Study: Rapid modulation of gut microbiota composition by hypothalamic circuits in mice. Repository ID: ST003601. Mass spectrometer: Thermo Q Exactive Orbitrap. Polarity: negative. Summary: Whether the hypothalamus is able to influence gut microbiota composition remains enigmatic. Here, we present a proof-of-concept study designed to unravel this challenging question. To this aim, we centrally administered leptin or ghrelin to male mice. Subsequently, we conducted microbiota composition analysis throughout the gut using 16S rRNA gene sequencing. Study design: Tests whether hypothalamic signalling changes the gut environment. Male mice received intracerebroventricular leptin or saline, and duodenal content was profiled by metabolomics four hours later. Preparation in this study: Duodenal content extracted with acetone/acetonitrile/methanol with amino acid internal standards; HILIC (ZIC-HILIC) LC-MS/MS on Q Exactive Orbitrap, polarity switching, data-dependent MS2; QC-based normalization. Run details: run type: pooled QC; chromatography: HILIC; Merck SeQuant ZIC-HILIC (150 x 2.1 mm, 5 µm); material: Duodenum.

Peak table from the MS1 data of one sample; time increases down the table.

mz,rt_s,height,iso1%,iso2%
228.9992,1032,1.1e5,-,-
242.9437,1032,4.1e4,-,-
467.3023,1032,3.9e4,-,-
135.9222,1032,2.8e4,-,-
182.9227,1032,2.6e4,-,-
163.0413,1032,2.3e4,-,-
104.9551,1035,7.8e4,-,-
61.9864,1035,5.8e4,-,-
327.2334,1035,3.2e4,-,-
310.9315,1035,2.1e4,-,-
91.0273,1038,4.0e5,-,-
68.9958,1038,3.3e5,-,-
237.9504,1038,5.5e4,-,-
226.9667,1038,5.1e4,-,-
115.0414,1038,4.9e4,-,-
180.0675,1038,3.7e4,-,-
144.9929,1038,3.7e4,-,-
226.0653,1038,3.4e4,-,-
666.1642,1038,2.6e4,-,-
316.9481,1041,5.6e4,-,-
313.0984,1041,4.6e4,-,-
62.9854,1041,4.2e4,-,-
138.8614,1041,3.6e4,-,-
292.9864,1041,3.1e4,-,-
159.9874,1041,2.9e4,-,-
130.9935,1045,4.1e4,-,-
141.0318,1045,3.8e4,-,-
299.9191,1048,4.9e4,-,-
315.8336,1048,4.8e4,-,-
88.9886,1048,4.3e4,-,-
170.8343,1048,3.3e4,-,-
155.0475,1048,3.0e4,-,-
90.9812,1051,4.2e5,-,-
221.9030,1051,5.1e4,-,-
147.0312,1051,3.9e4,-,-
69.0095,1051,3.9e4,-,-
92.0107,1054,9.8e4,-,-
240.9110,1054,6.2e4,-,-
155.8753,1054,3.9e4,-,-
182.9976,1058,9.5e4,-,-
114.9911,1058,4.7e4,-,-
91.0274,1061,4.4e5,-,-
229.0062,1061,6.8e4,-,-
211.0845,1061,5.6e4,-,-
187.8532,1061,4.8e4,-,-
289.9021,1064,4.3e4,-,-
187.9351,1064,3.4e4,-,-
288.8973,1064,3.2e4,-,-
124.8923,1067,6.9e4,-,-
241.0945,1067,5.1e4,-,-
333.9382,1067,4.8e4,-,-
90.9817,1070,4.1e5,-,-
170.8848,1070,2.2e4,-,-
195.8117,1074,5.0e4,-,-
453.3054,1077,5.6e4,-,-
238.9320,1077,5.4e4,-,-
115.0414,1077,5.3e4,-,-
239.9040,1077,4.3e4,-,-
296.9816,1077,4.1e4,-,-
160.0626,1077,3.3e4,-,-
192.9596,1077,3.0e4,-,-
140.0366,1077,2.9e4,-,-
185.0576,1077,2.7e4,-,-
187.0986,1080,5.7e4,-,-
171.0786,1080,5.1e4,-,-
316.8748,1080,3.3e4,-,-
194.0830,1083,5.3e4,-,-
292.9866,1083,4.1e4,-,-
181.0377,1083,3.6e4,-,-
174.0029,1087,2.9e5,-,-
248.9604,1087,1.2e5,-,-
159.9731,1087,8.7e4,-,-
326.9037,1087,6.9e4,-,-
162.9835,1087,3.8e4,-,-
299.9191,1087,3.1e4,-,-
128.8793,1087,3.0e4,-,-
143.0362,1087,2.9e4,-,-
400.2788,1090,3.0e4,-,-
92.0351,1093,6.4e4,-,-
187.8734,1093,5.6e4,-,-
453.2859,1093,4.7e4,-,-
115.0162,1093,4.2e4,-,-
183.8493,1093,4.2e4,-,-
102.0206,1096,3.1e5,-,-
228.9991,1096,1.3e5,-,-
201.1253,1096,6.4e4,-,-
155.8755,1096,3.6e4,-,-
180.9739,1103,2.0e5,-,-
229.0063,1103,6.8e4,-,-
117.0571,1103,5.3e4,-,-
219.0151,1103,3.2e4,-,-
91.0274,1106,4.5e5,-,-
90.9823,1106,2.8e5,-,-
246.1460,1106,1.4e5,-,-
124.0416,1106,5.3e4,-,-
175.0258,1106,4.8e4,-,-
236.9539,1106,4.3e4,-,-
130.9935,1106,4.1e4,-,-
467.3013,1106,3.3e4,-,-
241.9895,1106,3.1e4,-,-
296.9816,1106,2.9e4,-,-
239.0778,1106,2.6e4,-,-
68.9958,1109,3.2e5,-,-
182.9977,1109,8.3e4,-,-
146.9245,1109,5.8e4,-,-
96.0100,1109,5.0e4,-,-
154.9294,1109,3.9e4,-,-
216.8848,1109,3.7e4,-,-
236.0049,1109,2.1e4,-,-
90.9807,1112,4.0e5,-,-
187.9425,1112,3.4e4,-,-
136.9110,1112,3.0e4,-,-
147.9713,1115,3.8e4,-,-
170.9453,1119,5.7e4,-,-
209.9198,1119,5.4e4,-,-
185.0938,1119,5.3e4,-,-
146.0293,1119,3.3e4,-,-
327.2332,1119,3.2e4,-,-
173.0576,1122,3.4e4,-,-
217.9921,1122,3.1e4,-,-
209.0673,1125,1.5e5,-,-
157.8845,1125,4.5e4,-,-
195.8117,1125,4.0e4,-,-
264.9343,1125,3.1e4,-,-
264.8806,1125,2.4e4,-,-
403.3068,1128,6.0e4,-,-
159.9663,1128,5.1e4,-,-
177.0415,1128,3.1e4,-,-
136.0357,1131,6.6e4,-,-
182.9975,1135,8.3e4,-,-
232.1305,1135,6.1e4,-,-
289.0678,1135,5.0e4,-,-
88.9886,1135,4.6e4,-,-
139.0049,1135,3.3e4,-,-
159.0674,1135,3.2e4,-,-
90.9811,1138,4.6e5,-,-
91.0154,1138,1.3e5,-,-
151.0273,1138,1.1e5,-,-
129.0324,1138,3.5e4,-,-
109.0420,1141,6.7e4,-,-
194.0829,1141,4.4e4,-,-
170.8851,1141,4.3e4,-,-
119.0362,1141,3.8e4,-,-
310.9314,1141,3.5e4,-,-
177.9065,1141,3.5e4,-,-
91.0167,1144,9.3e4,-,-
158.9796,1144,9.1e4,-,-
210.8678,1144,4.1e4,-,-
91.0975,1144,3.8e4,-,-
153.0317,1144,3.2e4,-,-
221.9031,1144,3.2e4,-,-
313.0985,1144,3.1e4,-,-
148.9199,1144,3.0e4,-,-
423.2751,1148,4.9e4,-,-
145.9509,1148,4.8e4,-,-
453.3052,1148,4.8e4,-,-
343.8940,1148,4.6e4,-,-
90.9113,1148,4.0e4,-,-
191.8629,1148,3.9e4,-,-
214.9540,1148,3.8e4,-,-
450.2858,1148,3.3e4,-,-
159.9874,1148,3.2e4,-,-
180.0675,1148,3.2e4,-,-
232.9322,1148,3.2e4,-,-
258.9156,1151,1.5e5,-,-
209.9496,1151,1.4e5,-,-
162.9411,1151,1.2e5,-,-
163.8740,1151,8.5e4,-,-
213.9114,1151,3.9e4,-,-
216.8848,1151,3.7e4,-,-
144.9929,1151,3.7e4,-,-
62.9854,1151,3.5e4,-,-
243.8993,1154,4.0e5,-,-
103.0410,1154,1.2e5,-,-
204.9251,1154,8.5e4,-,-
125.0368,1154,4.5e4,-,-
137.0367,1154,3.2e4,-,-
185.0131,1154,3.0e4,-,-
178.9212,1154,2.7e4,-,-
170.8342,1157,5.4e5,-,-
174.8298,1157,9.7e4,-,-
92.9287,1157,5.5e4,-,-
226.9096,1157,4.9e4,-,-
73.9708,1157,4.3e4,-,-
176.8270,1157,4.2e4,-,-
195.9065,1157,2.8e4,-,-
168.8372,1161,3.8e5,-,-
195.8559,1161,3.3e5,-,-
197.8529,1161,3.2e5,-,-
172.8311,1161,2.3e5,-,-
199.8507,1161,1.3e5,-,-
201.8486,1161,8.7e4,-,-
124.8923,1161,6.4e4,-,-
91.0274,1164,4.4e5,-,-
90.9806,1164,4.2e5,-,-
187.8717,1164,4.8e4,-,-
213.9173,1164,3.6e4,-,-
217.8780,1167,3.9e4,-,-
226.0654,1167,3.7e4,-,-
181.9481,1170,5.9e4,-,-
401.8991,1170,4.0e4,-,-
187.9351,1170,3.8e4,-,-
140.0367,1170,3.3e4,-,-
292.8964,1173,3.5e4,-,-
214.8915,1173,3.4e4,-,-
400.2784,1173,2.9e4,-,-
91.0275,1177,5.1e5,-,-
90.9966,1177,2.1e5,-,-
102.0206,1177,2.0e5,-,-
197.8086,1177,1.3e5,-,-
122.0260,1177,1.1e5,-,-
289.9020,1177,6.2e4,-,-
239.9041,1177,6.1e4,-,-
123.0628,1177,5.5e4,-,-
135.9221,1177,5.0e4,-,-
296.9816,1177,3.6e4,-,-
161.8768,1180,4.6e5,-,-
90.9812,1180,4.5e5,-,-
212.8853,1180,2.5e5,-,-
122.8956,1180,1.5e5,-,-
199.8876,1180,5.8e4,-,-
177.9066,1180,5.4e4,-,-
197.0674,1180,3.9e4,-,-
170.8848,1180,3.9e4,-,-
194.1043,1180,3.0e4,-,-
333.9386,1180,2.9e4,-,-
231.9438,1183,1.7e5,-,-
245.8948,1183,1.7e5,-,-
399.2754,1183,1.3e5,-,-
168.8880,1183,1.2e5,-,-
316.9213,1183,6.1e4,-,-
90.9113,1183,4.7e4,-,-
206.9223,1183,4.5e4,-,-
255.9219,1183,4.2e4,-,-
221.9031,1183,3.2e4,-,-
126.0209,1183,3.2e4,-,-
185.8665,1186,5.1e5,-,-
186.8984,1186,2.2e5,-,-
255.8221,1186,2.1e5,-,-
90.9794,1186,1.9e5,-,-
143.8662,1186,1.5e5,-,-
146.9841,1186,8.9e4,-,-
218.8767,1186,6.6e4,-,-
259.8158,1186,6.3e4,-,-
453.3053,1186,4.8e4,-,-
173.9664,1186,4.7e4,-,-
146.9246,1186,4.4e4,-,-
118.9053,1186,4.3e4,-,-
82.9466,1186,4.0e4,-,-
257.8192,1189,2.0e5,-,-
207.9192,1189,1.5e5,-,-
215.8809,1189,1.1e5,-,-
188.8955,1189,8.1e4,-,-
124.9852,1189,7.1e4,-,-
195.0518,1189,4.2e4,-,-
159.0673,1189,3.9e4,-,-
84.9437,1189,3.3e4,-,-
138.0322,1189,3.3e4,-,-
157.8844,1193,4.6e4,-,-
74.0249,1193,3.8e4,-,-
141.8691,1196,2.4e5,-,-
240.9023,1196,5.3e4,-,-
147.0310,1196,4.1e4,-,-
91.0273,1199,4.4e5,-,-
91.0164,1199,1.2e5,-,-
92.9287,1199,7.4e4,-,-
191.8629,1199,4.7e4,-,-
68.9947,1199,4.7e4,-,-
171.0786,1199,4.1e4,-,-
185.8461,1199,2.9e4,-,-
69.0095,1202,4.6e4,-,-
112.9888,1205,4.8e4,-,-
187.8734,1205,4.8e4,-,-
343.8941,1205,4.3e4,-,-
185.0939,1205,3.6e4,-,-
207.8374,1205,3.2e4,-,-
182.9797,1209,6.2e4,-,-
92.0351,1209,5.5e4,-,-
113.0257,1209,4.3e4,-,-
170.8850,1209,3.0e4,-,-
260.9158,1209,2.8e4,-,-
82.9466,1212,5.6e4,-,-
91.0281,1215,4.5e5,-,-
68.9958,1215,2.7e5,-,-
90.9798,1215,2.0e5,-,-
121.0307,1215,1.6e5,-,-
213.8838,1215,1.2e5,-,-
403.3069,1215,5.8e4,-,-
117.0571,1215,5.0e4,-,-
142.9829,1215,3.4e4,-,-
226.0653,1215,2.5e4,-,-
229.0058,1218,5.6e4,-,-
113.0564,1218,5.3e4,-,-
344.9114,1218,4.5e4,-,-
188.9339,1218,4.5e4,-,-
286.9695,1221,8.6e4,-,-
182.9974,1221,8.2e4,-,-
327.9212,1221,7.2e4,-,-
90.9814,1225,4.7e5,-,-
208.9370,1225,2.5e5,-,-
164.9283,1225,2.1e5,-,-
259.9335,1225,1.7e5,-,-
198.9083,1225,6.9e4,-,-
232.9149,1225,6.7e4,-,-
320.8865,1225,6.6e4,-,-
137.0256,1225,5.9e4,-,-
183.9153,1225,3.8e4,-,-
159.9874,1225,3.4e4,-,-
191.9472,1228,5.1e5,-,-
225.9271,1228,4.0e5,-,-
242.9436,1228,3.5e5,-,-
304.9138,1228,1.8e5,-,-
166.9254,1228,1.1e5,-,-
310.9311,1228,1.1e5,-,-
276.9238,1228,8.2e4,-,-
321.9043,1228,8.1e4,-,-
372.9018,1228,7.9e4,-,-
235.9726,1228,6.1e4,-,-
188.9726,1228,6.0e4,-,-
348.9406,1228,5.6e4,-,-
337.8766,1228,3.7e4,-,-
218.9828,1231,1.4e5,-,-
146.9625,1231,1.4e5,-,-
91.0301,1231,9.0e4,-,-
178.9499,1231,7.2e4,-,-
338.8945,1231,5.9e4,-,-
389.8917,1231,5.6e4,-,-
289.0678,1231,3.6e4,-,-
154.8998,1231,2.5e4,-,-
182.9975,1234,7.3e4,-,-
210.9322,1234,4.2e4,-,-
235.9539,1237,2.5e5,-,-
249.9049,1237,5.6e4,-,-
303.9599,1237,5.1e4,-,-
62.9854,1237,3.4e4,-,-
187.0984,1241,7.7e4,-,-
124.0416,1241,6.1e4,-,-
140.0366,1241,4.8e4,-,-
453.2859,1241,4.2e4,-,-
213.9113,1241,2.8e4,-,-
90.9804,1244,3.6e5,-,-
125.0257,1244,8.5e4,-,-
201.1251,1244,5.2e4,-,-
185.0575,1244,5.0e4,-,-
146.0294,1244,3.9e4,-,-
354.9580,1244,3.7e4,-,-
236.9539,1244,3.1e4,-,-
128.8793,1247,3.7e4,-,-
90.9986,1250,3.5e5,-,-
181.9185,1250,1.1e5,-,-
182.9969,1250,9.0e4,-,-
96.9611,1250,7.3e4,-,-
195.0518,1250,6.1e4,-,-
112.9889,1250,5.2e4,-,-
293.9138,1250,4.3e4,-,-
159.0787,1250,4.3e4,-,-
90.9812,1253,4.2e5,-,-
91.0127,1253,1.9e5,-,-
113.0006,1253,6.4e4,-,-
423.2753,1257,4.9e4,-,-
228.9991,1260,1.5e5,-,-
119.0362,1260,3.9e4,-,-
143.0362,1263,4.4e4,-,-
313.0983,1263,4.1e4,-,-
265.8773,1263,4.1e4,-,-
159.0675,1263,3.0e4,-,-
91.0227,1266,1.2e5,-,-
94.0122,1266,5.9e4,-,-
185.8460,1266,4.5e4,-,-
343.8942,1266,4.2e4,-,-
218.8768,1266,4.0e4,-,-
91.0274,1270,4.1e5,-,-
130.9935,1270,3.8e4,-,-
113.0564,1270,3.7e4,-,-
173.0942,1270,3.5e4,-,-
147.9715,1270,3.2e4,-,-
181.0378,1270,2.8e4,-,-
92.0351,1273,6.5e4,-,-
138.8615,1273,3.2e4,-,-
73.9708,1276,4.1e4,-,-
196.9475,1276,3.7e4,-,-
143.0724,1279,2.9e4,-,-
162.8438,1283,4.9e4,-,-
183.8492,1283,4.8e4,-,-
235.9264,1283,4.3e4,-,-
192.9596,1283,2.6e4,-,-
214.9540,1286,4.7e4,-,-
188.9339,1286,4.3e4,-,-
115.0161,1286,4.1e4,-,-
197.8086,1289,1.0e5,-,-
289.0678,1289,4.0e4,-,-
179.9037,1289,3.5e4,-,-
453.2858,1289,3.1e4,-,-
182.9978,1292,8.5e4,-,-
187.8731,1292,6.3e4,-,-
145.9510,1292,5.2e4,-,-
164.9582,1292,3.5e4,-,-
84.9913,1292,3.3e4,-,-
173.9664,1292,3.0e4,-,-
91.0155,1295,1.3e5,-,-
